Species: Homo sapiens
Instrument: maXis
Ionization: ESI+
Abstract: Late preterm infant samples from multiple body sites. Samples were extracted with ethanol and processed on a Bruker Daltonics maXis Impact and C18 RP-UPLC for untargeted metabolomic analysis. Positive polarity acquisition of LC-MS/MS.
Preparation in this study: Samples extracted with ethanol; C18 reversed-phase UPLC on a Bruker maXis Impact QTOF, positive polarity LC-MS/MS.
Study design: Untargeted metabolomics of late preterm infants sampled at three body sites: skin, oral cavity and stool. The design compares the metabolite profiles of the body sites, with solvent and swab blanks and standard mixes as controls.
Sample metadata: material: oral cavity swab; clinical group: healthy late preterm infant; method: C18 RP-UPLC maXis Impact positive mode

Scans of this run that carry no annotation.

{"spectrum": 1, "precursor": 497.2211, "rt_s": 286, "mz": [261.121, 497.221, 437.196, 262.125, 259.104, 117.075, 377.174, 175.120, 317.150, 438.198, 260.109], "i": [100, 15, 12, 11, 11, 6, 5, 5, 4, 3, 3]}

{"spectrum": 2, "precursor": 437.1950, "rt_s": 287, "mz": [435.180, 235.143, 377.171, 437.191, 175.119, 435.288, 435.253, 317.149, 236.146, 133.107, 378.178], "i": [100, 16, 13, 8, 7, 6, 5, 4, 3, 3, 2]}

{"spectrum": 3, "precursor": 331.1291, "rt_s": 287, "mz": [149.066, 331.129, 105.038, 150.070, 123.086, 97.069, 141.097, 95.090, 215.030, 107.090], "i": [100, 26, 26, 9, 4, 3, 3, 2, 2, 2]}

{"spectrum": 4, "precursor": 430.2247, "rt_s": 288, "mz": [149.066, 235.142, 175.119, 227.138, 245.149, 125.102, 189.120, 105.039, 133.107, 171.108, 236.145, 142.083, 115.044, 150.069, 225.121, 113.066, 117.075, 131.092, 397.242, 193.094, 147.086, 97.104], "i": [100, 81, 38, 32, 31, 23, 18, 17, 14, 10, 8, 8, 8, 7, 7, 6, 6, 5, 5, 5, 5, 5]}

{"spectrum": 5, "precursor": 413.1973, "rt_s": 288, "mz": [149.066, 125.100, 105.038, 189.120, 227.137, 97.106, 171.110, 150.071, 107.090, 175.119, 235.140, 153.098, 261.119, 117.075, 135.084, 83.089, 215.030, 145.108, 131.092, 121.071, 133.104, 95.089], "i": [100, 39, 30, 27, 19, 18, 15, 14, 13, 11, 10, 9, 8, 8, 7, 7, 6, 6, 6, 6, 5, 5]}

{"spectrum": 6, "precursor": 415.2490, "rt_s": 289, "mz": [125.101, 97.105, 189.120, 227.137, 415.250, 171.109, 83.089, 107.090, 149.066, 153.098, 135.086, 126.104, 261.120, 98.109, 228.140, 143.113, 117.075, 105.038, 79.058, 81.074, 397.238, 197.023], "i": [100, 68, 49, 37, 35, 31, 21, 19, 15, 13, 12, 12, 9, 6, 6, 5, 5, 5, 4, 4, 4, 4]}

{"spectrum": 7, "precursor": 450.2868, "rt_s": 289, "mz": [245.149, 227.137, 189.120, 125.102, 171.109, 415.251, 397.237, 97.105, 228.141, 246.149, 126.103, 135.085, 190.124, 263.090, 107.090, 301.109, 245.080, 416.249, 153.097, 143.114, 447.251, 319.116], "i": [100, 88, 49, 43, 28, 18, 15, 13, 12, 9, 6, 6, 5, 5, 5, 5, 4, 4, 4, 4, 4, 4]}

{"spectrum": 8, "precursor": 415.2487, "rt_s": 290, "mz": [125.102, 97.105, 227.138, 189.120, 261.119, 107.091, 149.068, 415.246, 105.039, 83.090, 171.108, 153.098, 215.032, 175.118, 105.075, 117.076, 135.085, 145.109, 109.107, 149.102, 131.090, 133.106], "i": [100, 82, 48, 43, 41, 38, 30, 29, 27, 23, 20, 18, 17, 17, 15, 14, 14, 14, 12, 12, 12, 12]}

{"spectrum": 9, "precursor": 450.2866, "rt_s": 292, "mz": [227.137, 245.148, 189.120, 125.101, 415.249, 171.108, 397.238, 228.141, 97.105, 246.152, 416.253, 153.098, 301.107, 398.243, 263.091, 107.090, 190.122, 245.080, 143.113, 126.105, 447.250, 83.090], "i": [100, 63, 37, 36, 32, 21, 17, 15, 14, 7, 7, 5, 5, 5, 5, 5, 5, 4, 4, 3, 3, 3]}

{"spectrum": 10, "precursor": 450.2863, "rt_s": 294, "mz": [227.136, 245.148, 189.120, 125.101, 415.248, 171.108, 228.140, 97.105, 397.237, 447.251, 107.090, 153.097, 416.253, 246.153, 190.125, 126.106, 135.084, 83.090, 213.122, 241.152, 448.258, 139.116], "i": [100, 63, 45, 42, 32, 25, 18, 17, 17, 12, 8, 8, 7, 7, 7, 5, 5, 5, 4, 4, 4, 4]}

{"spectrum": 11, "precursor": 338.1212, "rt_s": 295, "mz": [338.123, 105.038, 215.030, 109.070, 179.008, 151.083, 197.021, 149.106, 125.101, 245.080, 285.074, 95.087, 125.064, 133.105, 137.101, 121.105, 336.263, 123.085, 267.062, 153.097, 139.117, 121.068], "i": [100, 75, 70, 51, 40, 39, 37, 37, 32, 31, 31, 31, 30, 30, 28, 28, 27, 27, 27, 26, 25, 24]}

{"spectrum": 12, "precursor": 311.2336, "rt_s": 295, "mz": [149.066, 105.038, 149.102, 131.090, 105.074, 121.106, 93.074, 123.086, 107.090, 95.053, 109.104, 163.120, 91.060, 151.119, 147.123, 293.224, 137.102, 135.087, 145.107, 133.107, 309.208, 95.088], "i": [100, 53, 11, 10, 10, 10, 9, 9, 9, 9, 8, 8, 8, 7, 7, 7, 7, 7, 7, 6, 6, 6]}

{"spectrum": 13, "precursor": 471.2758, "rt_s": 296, "mz": [261.119, 233.087, 262.125, 259.103, 263.091, 301.106, 245.080, 471.280, 209.124, 125.101, 227.134, 121.106, 181.129, 149.068, 469.263, 191.112, 158.159, 149.103, 97.104, 153.094, 127.082, 285.110], "i": [100, 29, 19, 10, 9, 9, 8, 7, 7, 6, 5, 5, 5, 5, 5, 5, 4, 4, 4, 4, 4, 4]}

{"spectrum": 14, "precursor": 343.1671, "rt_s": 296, "mz": [105.038, 163.082, 156.086, 95.090, 164.086, 293.221, 153.100, 123.086, 106.041, 125.102, 211.140, 121.105, 193.130, 215.031, 285.112, 188.077, 197.021, 291.211, 139.081, 149.105, 109.106, 147.125], "i": [100, 88, 10, 9, 8, 7, 7, 6, 6, 6, 5, 5, 5, 5, 5, 5, 4, 4, 4, 4, 4, 4]}

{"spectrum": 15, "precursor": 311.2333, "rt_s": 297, "mz": [149.066, 105.038, 107.090, 293.224, 163.119, 137.101, 133.108, 95.053, 125.064, 123.085, 145.107, 91.057, 93.073, 215.031, 151.119, 79.058, 125.100, 105.074, 109.104, 149.100, 95.090, 157.107], "i": [100, 56, 14, 14, 13, 13, 12, 12, 11, 10, 10, 10, 10, 10, 10, 9, 9, 9, 9, 9, 8, 8]}

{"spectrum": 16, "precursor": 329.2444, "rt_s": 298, "mz": [149.065, 105.038, 157.129, 293.223, 109.106, 139.117, 121.106, 151.118, 155.113, 123.085, 95.053, 173.125, 275.213, 107.090, 95.089, 133.107, 81.074, 91.058, 97.105, 93.074, 119.091, 99.085], "i": [100, 33, 21, 20, 18, 17, 12, 10, 8, 8, 7, 7, 6, 6, 6, 6, 5, 5, 5, 5, 5, 5]}

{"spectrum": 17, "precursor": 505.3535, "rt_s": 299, "mz": [505.353, 227.137, 245.147, 181.130, 503.282, 471.275, 283.166, 503.318, 191.115, 125.100, 267.167, 261.119, 209.129, 189.118, 163.118, 265.151, 453.262, 301.175, 171.107, 285.108, 153.134, 123.085], "i": [100, 20, 8, 8, 6, 6, 6, 6, 5, 5, 5, 4, 4, 4, 3, 3, 3, 3, 3, 3, 2, 2]}

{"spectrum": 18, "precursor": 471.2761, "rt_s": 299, "mz": [261.120, 233.087, 227.136, 181.128, 163.118, 471.274, 262.124, 125.100, 191.113, 111.049, 209.126, 153.135, 189.119, 151.119, 109.105, 263.088, 285.113, 107.090, 283.164, 259.101, 145.105, 97.105], "i": [100, 31, 22, 20, 17, 17, 16, 14, 13, 12, 12, 12, 8, 8, 7, 7, 7, 7, 6, 6, 6, 6]}

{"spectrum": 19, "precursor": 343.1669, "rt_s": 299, "mz": [105.038, 163.082, 149.065, 135.050, 179.076, 193.129, 164.084, 125.100, 211.141, 293.220, 95.090, 175.121, 106.041, 109.107, 145.108, 285.111, 97.068, 147.123, 137.101, 163.118, 153.101, 155.113], "i": [100, 97, 20, 19, 18, 11, 10, 8, 8, 7, 6, 6, 5, 5, 5, 4, 4, 4, 4, 4, 4, 4]}

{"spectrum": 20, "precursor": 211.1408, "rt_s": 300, "mz": [105.038, 149.066, 95.053, 77.042, 105.074, 106.041, 83.053, 82.992, 79.059, 95.089, 81.038, 81.074, 119.090, 91.059, 107.090], "i": [100, 41, 16, 8, 6, 5, 4, 4, 4, 4, 3, 3, 3, 2, 2]}

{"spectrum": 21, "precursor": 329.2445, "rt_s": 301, "mz": [149.065, 105.038, 157.128, 293.221, 139.117, 151.118, 155.114, 109.105, 95.089, 173.122, 193.130, 119.090, 125.100, 149.103, 211.141, 93.074, 105.072, 137.100, 133.106, 81.074, 107.089, 91.059], "i": [100, 24, 21, 21, 14, 12, 12, 12, 10, 8, 8, 8, 7, 7, 6, 6, 6, 6, 6, 5, 5, 5]}

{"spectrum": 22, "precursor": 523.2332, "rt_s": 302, "mz": [523.235, 463.209, 403.187, 521.357, 201.135, 464.214, 283.143, 117.076, 520.321, 143.094, 343.164, 183.123, 223.118, 159.123, 404.189, 313.107, 163.085, 215.031, 331.070, 155.090, 344.166, 284.143], "i": [100, 85, 38, 30, 23, 22, 16, 14, 12, 12, 11, 8, 8, 8, 7, 7, 7, 7, 6, 5, 5, 5]}

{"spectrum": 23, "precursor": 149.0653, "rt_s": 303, "mz": [105.040, 95.053, 77.043, 149.065, 106.044, 96.058, 78.045], "i": [100, 39, 26, 13, 9, 4, 2]}

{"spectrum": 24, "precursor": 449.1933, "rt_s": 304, "mz": [449.194, 333.106, 245.147, 227.137, 259.162, 139.117, 241.152, 125.101, 189.119, 203.136, 447.257, 121.106, 334.113, 171.110, 185.125, 429.261, 97.105, 107.090, 233.087, 411.252, 149.067, 153.096], "i": [100, 28, 10, 8, 8, 8, 8, 7, 5, 5, 4, 3, 3, 3, 3, 3, 2, 2, 2, 2, 2, 1]}

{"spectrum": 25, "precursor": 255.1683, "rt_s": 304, "mz": [105.038, 163.082, 119.054, 93.073, 106.040, 131.089, 215.033, 133.104, 105.075, 149.137, 95.089, 169.001, 195.145, 107.090, 139.082], "i": [100, 35, 13, 13, 11, 9, 9, 8, 8, 7, 7, 6, 6, 6, 5]}

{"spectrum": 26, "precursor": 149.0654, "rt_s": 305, "mz": [105.039, 95.053, 77.042, 149.065, 106.043], "i": [100, 34, 24, 13, 9]}

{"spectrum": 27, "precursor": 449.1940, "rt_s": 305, "mz": [449.193, 333.106, 133.070, 447.252, 139.117, 149.066, 334.112, 227.136, 245.147, 241.153, 259.164, 163.082, 189.121, 233.085, 125.100, 105.039, 261.121, 134.073, 215.031, 109.106, 121.105, 97.105], "i": [100, 22, 12, 9, 5, 5, 5, 5, 5, 5, 4, 4, 4, 3, 3, 3, 3, 3, 3, 2, 2, 2]}

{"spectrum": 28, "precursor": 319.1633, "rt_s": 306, "mz": [319.163, 197.123, 150.068, 151.071, 105.040, 149.065, 137.065, 125.102, 179.006, 147.123, 105.074, 215.030, 243.138, 95.053, 143.089, 243.096, 317.180], "i": [100, 18, 9, 6, 6, 5, 4, 3, 3, 3, 3, 3, 3, 3, 2, 2, 2]}

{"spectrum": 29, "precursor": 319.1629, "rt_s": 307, "mz": [319.164, 197.124, 149.065, 105.037, 150.069, 215.031, 151.071, 106.041, 125.100, 179.007, 105.072, 109.106, 284.181, 245.073, 91.057, 247.094, 139.081, 141.095, 135.050, 95.054, 98.070, 107.042], "i": [100, 22, 12, 11, 8, 8, 5, 5, 5, 4, 4, 4, 4, 4, 4, 4, 4, 3, 3, 3, 3, 3]}

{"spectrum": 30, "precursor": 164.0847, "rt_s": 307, "mz": [105.039, 95.053, 77.042, 106.043, 84.966, 91.059, 96.056, 121.034, 100.994], "i": [100, 31, 27, 8, 4, 4, 4, 3, 3]}

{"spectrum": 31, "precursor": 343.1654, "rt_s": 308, "mz": [105.037, 163.082, 149.064, 164.084, 106.041, 215.032, 137.103, 81.074, 109.104, 95.088, 123.085, 163.118, 153.099, 197.021, 109.069, 151.116, 119.091, 141.097, 285.075, 149.104, 135.123, 147.084], "i": [100, 78, 11, 10, 8, 5, 5, 5, 5, 4, 4, 4, 4, 4, 4, 4, 4, 3, 3, 3, 3, 3]}

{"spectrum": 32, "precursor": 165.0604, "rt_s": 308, "mz": [121.033, 105.039, 95.054, 165.061, 122.036, 77.042, 111.048, 106.040, 65.042, 91.059], "i": [100, 37, 15, 11, 8, 8, 5, 5, 2, 2]}

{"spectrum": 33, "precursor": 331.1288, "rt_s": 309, "mz": [165.061, 149.065, 121.033, 105.037, 166.064, 150.069, 122.036, 106.040], "i": [100, 95, 94, 26, 9, 8, 6, 2]}

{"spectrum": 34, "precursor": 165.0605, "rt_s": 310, "mz": [121.033, 105.040, 95.052, 165.061, 77.042, 111.047, 122.044, 106.042, 100.994, 137.018, 123.053, 84.963], "i": [100, 36, 17, 10, 9, 7, 3, 3, 3, 3, 2, 2]}

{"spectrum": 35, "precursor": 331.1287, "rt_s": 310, "mz": [149.065, 165.061, 121.033, 105.037, 150.069, 166.064, 113.065, 122.035], "i": [100, 61, 57, 24, 8, 5, 4, 4]}

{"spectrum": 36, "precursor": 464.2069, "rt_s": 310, "mz": [149.065, 149.029, 150.069, 105.036, 461.263, 461.238, 125.100, 462.270, 163.081, 193.096, 145.107, 233.086, 417.173, 163.118, 123.082, 215.032, 245.147, 462.308, 249.117, 241.147, 193.129, 125.068], "i": [100, 31, 12, 10, 9, 6, 5, 5, 5, 4, 4, 4, 4, 4, 4, 3, 3, 3, 3, 3, 3, 3]}

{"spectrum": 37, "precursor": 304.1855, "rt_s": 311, "mz": [113.063, 114.068, 215.030, 105.038, 197.021, 179.008, 212.991, 229.082, 121.106, 237.105, 69.038, 121.071, 137.100, 159.126, 97.071, 123.084, 150.987, 231.027, 105.075, 149.067, 143.111, 111.045], "i": [100, 17, 14, 12, 6, 5, 5, 5, 4, 4, 4, 4, 4, 4, 4, 4, 4, 4, 4, 3, 3, 3]}

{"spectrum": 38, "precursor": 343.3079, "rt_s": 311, "mz": [240.241, 163.081, 105.038, 241.244, 183.182, 164.085, 106.040, 149.065, 209.067, 95.089], "i": [100, 29, 28, 17, 6, 4, 2, 2, 2, 2]}

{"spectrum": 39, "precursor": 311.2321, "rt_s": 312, "mz": [149.065, 105.037, 149.099, 309.145, 309.216, 275.208, 93.075, 215.030, 133.105, 107.091, 131.090, 81.074, 237.110, 105.074, 135.121, 123.084, 119.089, 95.053, 109.105, 95.089, 91.058, 163.117], "i": [100, 56, 19, 18, 14, 12, 11, 10, 10, 9, 8, 8, 8, 7, 7, 7, 7, 7, 7, 6, 6, 6]}

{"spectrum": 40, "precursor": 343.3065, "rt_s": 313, "mz": [240.241, 105.037, 163.080, 241.244, 183.182, 164.084, 106.041, 149.064, 109.105, 135.048, 95.088, 209.067], "i": [100, 42, 36, 18, 6, 5, 5, 4, 4, 4, 3, 3]}

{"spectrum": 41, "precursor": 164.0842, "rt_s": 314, "mz": [105.038, 95.052, 121.034, 77.042, 106.051, 106.042, 84.964], "i": [100, 30, 23, 19, 6, 4, 3]}

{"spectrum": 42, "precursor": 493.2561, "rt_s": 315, "mz": [493.257, 249.118, 491.284, 305.146, 215.033, 149.064, 250.121, 261.116, 163.119, 285.077, 165.059, 350.100, 175.118, 209.125, 233.082, 189.118, 245.144, 137.102, 105.036, 267.128, 119.092, 159.128], "i": [100, 44, 26, 23, 9, 9, 9, 8, 8, 7, 7, 7, 6, 6, 6, 6, 6, 6, 6, 5, 5, 5]}

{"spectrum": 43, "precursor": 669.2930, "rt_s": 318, "mz": [669.293, 609.270, 549.249, 227.150, 489.224, 610.275, 169.107, 429.202, 550.250, 287.172, 353.205, 369.177, 353.110, 337.115, 228.154, 490.229, 611.278, 143.090, 309.158, 185.138, 209.139, 141.075], "i": [100, 58, 30, 24, 18, 17, 13, 12, 9, 8, 6, 6, 6, 5, 5, 5, 4, 3, 3, 3, 3, 3]}

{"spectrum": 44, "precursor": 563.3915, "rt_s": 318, "mz": [563.392, 227.134, 561.355, 415.246, 373.199, 323.193, 245.146, 189.118, 125.100, 261.117, 397.231, 171.107, 213.118, 153.096, 337.114, 201.132, 157.092, 97.104, 353.110, 228.139, 233.083, 275.088], "i": [100, 13, 8, 4, 3, 3, 3, 3, 3, 2, 2, 2, 2, 2, 1, 1, 1, 1, 1, 1, 1, 1]}

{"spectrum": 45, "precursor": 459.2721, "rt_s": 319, "mz": [149.064, 253.151, 227.135, 150.067, 133.105, 233.083, 163.082, 125.101, 151.116, 105.038, 245.143, 109.106, 107.088, 135.123, 171.106, 189.117, 273.175, 97.104, 127.080, 271.161, 123.085, 145.108], "i": [100, 42, 35, 23, 20, 20, 18, 18, 18, 16, 15, 13, 13, 12, 12, 10, 10, 10, 9, 9, 9, 8]}

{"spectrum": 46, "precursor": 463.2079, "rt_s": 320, "mz": [463.208, 347.121, 461.271, 348.124, 233.087, 149.065, 261.121, 125.102, 271.126, 165.095, 461.196, 121.105, 150.068, 234.090, 151.083, 163.117, 133.102, 183.121, 123.045, 139.117, 105.072, 223.113], "i": [100, 18, 4, 4, 3, 2, 2, 1, 1, 1, 1, 1, 1, 1, 1, 1, 1, 1, 1, 1, 1, 1]}

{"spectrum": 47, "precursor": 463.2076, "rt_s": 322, "mz": [463.207, 347.120, 233.086, 348.123, 461.263, 461.224, 149.064, 153.095, 254.158, 125.100, 349.128, 259.169, 239.183, 227.139, 234.090, 189.118, 127.081, 93.070, 460.345, 249.110, 105.036, 261.119], "i": [100, 19, 5, 4, 4, 2, 2, 1, 1, 1, 1, 1, 1, 1, 1, 1, 1, 1, 1, 1, 1, 1]}

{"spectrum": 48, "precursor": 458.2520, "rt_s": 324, "mz": [149.065, 163.081, 105.036, 227.133, 125.099, 255.166, 133.106, 233.088, 171.107, 217.149, 245.144, 153.133, 159.069, 261.140, 347.122, 164.084, 135.084, 189.117, 127.078, 135.122, 389.239, 107.088], "i": [100, 56, 37, 25, 13, 12, 12, 11, 11, 11, 10, 10, 9, 9, 9, 9, 9, 8, 8, 7, 7, 6]}

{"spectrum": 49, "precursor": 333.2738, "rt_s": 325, "mz": [149.064, 105.038, 219.062, 237.071, 150.069, 201.049, 144.987, 167.065, 207.060, 95.089, 107.090, 109.106, 179.067, 161.054, 121.105, 155.113, 149.138, 126.975, 225.069, 145.104, 279.240, 189.049], "i": [100, 26, 16, 12, 10, 7, 4, 4, 4, 4, 3, 3, 3, 3, 3, 3, 3, 3, 3, 3, 3, 3]}

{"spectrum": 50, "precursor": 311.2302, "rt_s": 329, "mz": [149.064, 105.037, 95.088, 133.105, 107.089, 121.106, 135.121, 93.072, 109.105, 131.089, 147.047, 137.101, 145.104, 117.074, 119.090, 95.053, 167.112, 151.118, 91.057, 155.115, 123.084, 163.115], "i": [100, 39, 12, 10, 9, 8, 8, 7, 7, 6, 6, 6, 6, 6, 5, 5, 5, 5, 5, 5, 5, 5]}

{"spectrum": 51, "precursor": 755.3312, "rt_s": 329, "mz": [755.329, 695.306, 635.283, 696.310, 253.165, 575.260, 313.188, 636.286, 195.123, 515.237, 697.315, 576.268, 254.170, 455.214, 314.193, 169.106, 395.195, 637.296, 95.052, 373.209, 516.239, 117.074], "i": [100, 48, 22, 19, 15, 11, 10, 7, 7, 7, 4, 4, 4, 3, 3, 3, 2, 2, 2, 2, 1, 1]}

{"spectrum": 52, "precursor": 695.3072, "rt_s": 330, "mz": [695.307, 635.285, 253.166, 575.261, 636.291, 371.222, 351.223, 381.198, 383.216, 385.197, 365.146, 515.236, 576.270, 254.167, 395.190, 131.089, 455.212, 693.390, 383.162, 389.227, 351.175, 637.295], "i": [100, 46, 20, 18, 17, 9, 8, 8, 8, 7, 6, 6, 6, 5, 5, 5, 5, 4, 4, 4, 4, 4]}

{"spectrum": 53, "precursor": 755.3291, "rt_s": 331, "mz": [755.328, 695.306, 635.281, 696.309, 253.166, 575.261, 313.188, 515.237, 636.285, 195.122, 455.217, 697.312, 314.193, 576.266, 254.169, 373.209, 95.052, 395.196, 637.286, 211.153, 131.090, 143.089], "i": [100, 43, 17, 14, 11, 8, 8, 6, 6, 4, 4, 4, 3, 3, 3, 1, 1, 1, 1, 1, 1, 1]}

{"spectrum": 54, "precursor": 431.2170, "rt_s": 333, "mz": [133.069, 134.072, 429.291, 151.080, 125.098, 105.072, 107.090, 429.241, 297.141, 111.047, 149.065, 149.103, 197.017, 135.082, 285.068, 209.122, 109.068, 215.031, 223.136, 105.039, 95.089, 147.086], "i": [100, 11, 8, 5, 4, 4, 4, 3, 3, 3, 3, 3, 3, 2, 2, 2, 2, 2, 2, 2, 2, 2]}

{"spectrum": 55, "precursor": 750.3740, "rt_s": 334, "mz": [253.166, 695.306, 313.188, 635.281, 373.211, 575.259, 195.122, 254.168, 235.151, 95.053, 433.235, 271.177, 455.214, 515.236, 314.194, 211.152, 143.088, 167.093, 553.279, 145.105, 493.247, 374.210], "i": [100, 100, 91, 55, 32, 30, 29, 24, 15, 15, 15, 14, 11, 11, 10, 10, 10, 9, 9, 8, 8, 8]}

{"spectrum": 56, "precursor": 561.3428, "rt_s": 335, "mz": [307.104, 559.337, 189.117, 279.163, 227.134, 213.119, 351.224, 373.234, 125.100, 245.144, 261.115, 171.107, 157.091, 369.240, 355.217, 231.128, 175.102, 97.104, 369.206, 419.254, 308.107, 153.096], "i": [100, 51, 43, 40, 37, 36, 30, 26, 25, 21, 21, 20, 17, 17, 17, 16, 16, 14, 14, 14, 14, 14]}

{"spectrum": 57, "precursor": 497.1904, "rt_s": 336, "mz": [497.192, 261.117, 277.077, 495.304, 262.119, 129.055, 233.085, 163.117, 151.117, 109.070, 125.100, 375.153, 263.087, 105.038, 139.079, 149.064, 278.077, 495.261, 153.095, 291.204, 135.118, 121.104], "i": [100, 49, 9, 8, 7, 6, 5, 5, 4, 4, 4, 4, 3, 3, 3, 3, 3, 3, 3, 3, 3, 3]}

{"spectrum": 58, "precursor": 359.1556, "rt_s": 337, "mz": [147.048, 163.079, 105.036, 359.156, 149.064, 164.083, 148.050, 191.076, 237.116, 245.077, 107.088, 91.058, 121.103, 95.090, 125.062, 106.038, 147.020, 81.073, 97.068, 149.035, 263.088, 145.105], "i": [100, 56, 49, 42, 30, 8, 7, 7, 5, 5, 5, 5, 5, 5, 4, 4, 4, 3, 3, 3, 3, 3]}

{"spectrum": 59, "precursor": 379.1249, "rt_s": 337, "mz": [379.125, 105.036, 377.241, 245.078, 119.089, 181.091, 215.025, 149.062, 97.067, 135.118, 163.115, 205.125, 259.176, 149.103, 267.060], "i": [100, 20, 18, 7, 7, 6, 6, 6, 6, 6, 6, 6, 6, 5, 5]}

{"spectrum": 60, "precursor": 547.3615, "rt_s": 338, "mz": [337.114, 338.117, 125.099, 233.085, 189.118, 387.246, 545.362, 227.132, 171.107, 545.317, 97.104, 261.116, 217.149, 335.230, 359.251, 143.111, 307.101, 529.349, 245.146, 153.096, 149.063, 369.239], "i": [100, 25, 23, 21, 20, 19, 15, 15, 12, 12, 11, 10, 9, 9, 8, 8, 8, 7, 7, 6, 6, 5]}

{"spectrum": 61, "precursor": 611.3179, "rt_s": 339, "mz": [611.318, 423.209, 437.225, 211.099, 227.133, 424.210, 609.344, 125.099, 197.083, 189.117, 438.227, 213.119, 401.226, 228.138, 171.106, 609.293, 365.147, 337.113, 441.216, 153.098, 149.064, 402.232], "i": [100, 19, 9, 6, 6, 4, 3, 3, 3, 3, 2, 2, 2, 2, 2, 2, 2, 1, 1, 1, 1, 1]}

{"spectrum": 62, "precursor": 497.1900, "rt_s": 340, "mz": [497.190, 233.085, 381.106, 261.116, 495.294, 149.062, 382.105, 305.107, 375.148, 150.068, 234.085, 262.121, 157.087, 163.117, 165.097, 125.101, 141.095, 291.202, 81.073, 105.041, 151.114, 215.028], "i": [100, 14, 13, 12, 3, 2, 2, 2, 2, 1, 1, 1, 1, 1, 1, 1, 1, 1, 1, 1, 1, 1]}

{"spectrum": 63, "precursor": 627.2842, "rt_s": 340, "mz": [627.284, 457.185, 227.133, 439.175, 213.117, 453.190, 263.087, 625.333, 624.045, 624.322, 458.192, 245.074, 228.134, 625.263, 125.099, 189.116, 471.201, 149.065, 301.103, 133.089, 624.436, 337.115], "i": [100, 49, 47, 45, 25, 25, 24, 23, 22, 20, 14, 12, 12, 12, 11, 11, 10, 10, 9, 9, 8, 8]}
